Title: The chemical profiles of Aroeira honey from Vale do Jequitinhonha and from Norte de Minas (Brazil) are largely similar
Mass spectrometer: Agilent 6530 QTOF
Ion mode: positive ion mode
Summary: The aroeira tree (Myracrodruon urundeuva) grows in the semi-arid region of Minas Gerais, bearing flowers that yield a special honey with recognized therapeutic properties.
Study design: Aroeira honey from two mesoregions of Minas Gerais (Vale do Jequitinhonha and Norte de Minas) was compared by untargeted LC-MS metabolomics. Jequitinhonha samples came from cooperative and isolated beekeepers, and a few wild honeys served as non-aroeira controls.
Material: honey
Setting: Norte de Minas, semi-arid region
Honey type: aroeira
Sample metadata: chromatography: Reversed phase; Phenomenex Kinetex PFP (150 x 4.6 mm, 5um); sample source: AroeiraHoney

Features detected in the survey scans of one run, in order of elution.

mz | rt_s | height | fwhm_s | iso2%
138.092 | 462 | 1.1e3 | 4 | -
192.101 | 462 | 2.0e3 | 5 | -
196.097 | 463 | 2.0e3 | 12 | -
391.281 | 463 | 1.4e3 | 9 | -
208.096 | 463 | 1.2e3 | 9 | -
152.982 | 463 | 1.2e3 | 13 | -
389.177 | 463 | 1.1e3 | 8 | -
281.138 | 463 | 1.7e3 | 4 | -
238.145 | 463 | 1.7e3 | 5 | -
175.088 | 463 | 1.2e3 | 4 | -
215.121 | 463 | 1.2e3 | 4 | -
402.115 | 464 | 1.3e3 | 7 | -
233.135 | 464 | 1.2e3 | 18 | -
105.070 | 464 | 3.5e3 | 8 | -
342.145 | 464 | 3.5e3 | 8 | -
329.173 | 464 | 1.9e3 | 34 | -
341.188 | 464 | 1.1e3 | 7 | -
311.137 | 465 | 1.2e3 | 3 | -
303.145 | 465 | 1.2e3 | 6 | -
162.090 | 465 | 1.1e3 | 4 | -
266.138 | 465 | 1.8e3 | 5 | -
141.002 | 465 | 1.3e3 | 39 | -
305.146 | 465 | 1.1e3 | 5 | -
165.056 | 465 | 9.9e2 | 9 | -
309.098 | 466 | 3.4e3 | 6 | -
146.060 | 466 | 2.5e3 | 5 | -
297.241 | 466 | 1.9e3 | 4 | -
353.302 | 466 | 9.6e2 | 24 | -
361.107 | 466 | 3.1e3 | 3 | -
360.154 | 466 | 2.4e3 | 11 | -
100.932 | 466 | 1.8e3 | 20 | -
137.965 | 466 | 1.3e3 | 23 | -
291.140 | 466 | 1.0e3 | 11 | -
126.950 | 466 | 1.0e3 | 6 | -
124.039 | 466 | 9.7e2 | 9 | -
376.081 | 467 | 2.1e3 | 3 | -
132.102 | 467 | 1.4e3 | 11 | -
295.137 | 467 | 1.1e3 | 8 | -
247.108 | 467 | 2.5e3 | 5 | -
320.185 | 467 | 1.9e3 | 5 | -
